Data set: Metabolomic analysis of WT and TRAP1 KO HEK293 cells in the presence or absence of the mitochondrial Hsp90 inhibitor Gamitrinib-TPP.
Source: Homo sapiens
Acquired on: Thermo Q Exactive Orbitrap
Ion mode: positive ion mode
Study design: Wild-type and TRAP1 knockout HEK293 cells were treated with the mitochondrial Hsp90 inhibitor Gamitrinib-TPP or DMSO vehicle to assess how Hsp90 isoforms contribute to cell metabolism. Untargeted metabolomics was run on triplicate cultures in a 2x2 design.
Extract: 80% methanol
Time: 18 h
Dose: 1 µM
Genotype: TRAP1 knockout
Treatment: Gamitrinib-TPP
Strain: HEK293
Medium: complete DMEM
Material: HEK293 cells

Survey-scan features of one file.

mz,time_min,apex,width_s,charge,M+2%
304.175,20.97,1.8e4,18,-,-
160.133,20.97,1.4e4,45,-,-
131.162,21.00,2.6e4,29,-,-
242.950,21.00,2.5e4,26,-,-
106.050,21.00,2.3e4,44,-,-
130.967,21.00,2.2e4,15,-,-
203.053,21.00,1.8e4,44,-,-
251.978,21.00,1.5e4,40,-,-
326.888,21.00,1.5e4,15,-,-
152.071,21.00,1.4e4,32,-,-
276.962,21.00,1.4e4,34,-,-
144.982,21.02,1.6e5,18,-,-
227.061,21.02,1.4e5,26,-,-
204.045,21.02,9.6e4,30,-,-
158.013,21.02,5.9e4,27,-,-
223.075,21.02,5.5e4,33,-,-
107.967,21.02,5.5e4,52,-,-
240.011,21.02,5.2e4,26,-,-
215.016,21.02,4.9e4,29,-,-
214.090,21.02,3.9e4,33,-,-
239.139,21.02,3.5e4,23,-,-
180.045,21.02,3.5e4,22,-,-
136.076,21.02,3.4e4,29,-,-
227.926,21.02,3.2e4,36,-,-
320.928,21.02,3.1e4,48,-,-
331.944,21.02,3.0e4,18,-,-
246.055,21.02,3.0e4,40,-,-
213.142,21.02,2.9e4,27,-,-
293.989,21.02,2.8e4,23,-,-
412.896,21.02,2.8e4,16,-,-
194.085,21.02,2.7e4,12,-,-
312.987,21.02,2.7e4,44,-,-
392.895,21.02,2.5e4,18,-,-
170.118,21.02,2.5e4,29,-,-
164.136,21.02,2.1e4,30,-,-
319.939,21.02,2.1e4,37,-,-
170.096,21.02,2.1e4,29,-,-
202.958,21.02,2.0e4,29,-,-
125.060,21.02,2.0e4,32,-,-
352.921,21.02,2.0e4,30,-,-
187.000,21.02,2.0e4,27,-,-
102.128,21.02,2.0e4,26,-,-
335.945,21.02,2.0e4,30,-,-
158.097,21.02,1.9e4,26,-,-
183.062,21.02,1.9e4,23,-,-
347.966,21.02,1.9e4,25,-,-
161.117,21.02,1.8e4,38,-,-
176.122,21.02,1.8e4,34,-,-
240.995,21.02,1.8e4,44,-,-
250.994,21.02,1.8e4,11,-,-
187.180,21.02,1.7e4,12,-,-
242.907,21.02,1.7e4,21,-,-
217.180,21.02,1.6e4,30,-,-
88.112,21.02,1.6e4,38,-,-
148.080,21.02,1.6e4,41,-,-
169.080,21.02,1.6e4,30,-,-
159.149,21.02,1.5e4,32,-,-
418.893,21.02,1.5e4,22,-,-
245.057,21.02,1.5e4,32,-,-
198.944,21.06,1.2e5,54,-,-
240.925,21.06,1.1e5,31,-,-
158.922,21.06,5.9e4,31,-,-
153.090,21.08,2.1e5,16,-,-
299.079,21.08,2.0e5,10,-,-
125.093,21.08,1.8e5,10,-,-
73.065,21.08,1.8e5,12,-,-
82.048,21.08,1.4e5,12,-,-
179.142,21.08,1.4e5,11,-,-
205.029,21.08,1.3e5,16,-,-
211.131,21.08,1.1e5,12,-,-
229.228,21.08,1.1e5,22,-,-
311.945,21.08,1.0e5,17,-,-
240.961,21.08,7.2e4,20,-,-
221.103,21.08,7.0e4,12,-,-
117.090,21.08,6.8e4,4,-,-
111.117,21.10,2.2e5,14,-,-
142.134,21.10,2.1e5,13,-,-
197.103,21.10,2.0e5,13,-,-
185.140,21.10,1.9e5,13,-,-
183.088,21.10,1.8e5,13,-,-
146.092,21.10,1.7e5,13,-,-
132.113,21.10,1.7e5,13,-,-
131.107,21.10,1.6e5,12,-,-
157.061,21.10,1.6e5,16,-,-
210.171,21.10,1.4e5,12,-,-
127.048,21.10,1.3e5,14,-,-
182.104,21.10,1.3e5,13,-,-
193.145,21.10,1.3e5,13,-,-
150.066,21.10,1.2e5,14,-,-
154.061,21.10,1.2e5,14,-,-
91.057,21.10,1.2e5,12,-,-
96.068,21.10,1.2e5,12,-,-
135.117,21.10,1.1e5,12,-,-
117.102,21.10,1.0e5,13,-,-
259.190,21.10,1.0e5,21,-,-
104.034,21.10,1.0e5,13,-,-
238.130,21.10,9.9e4,12,-,-
157.145,21.10,9.2e4,12,-,-
166.134,21.10,8.9e4,11,-,-
199.119,21.10,8.7e4,13,-,-
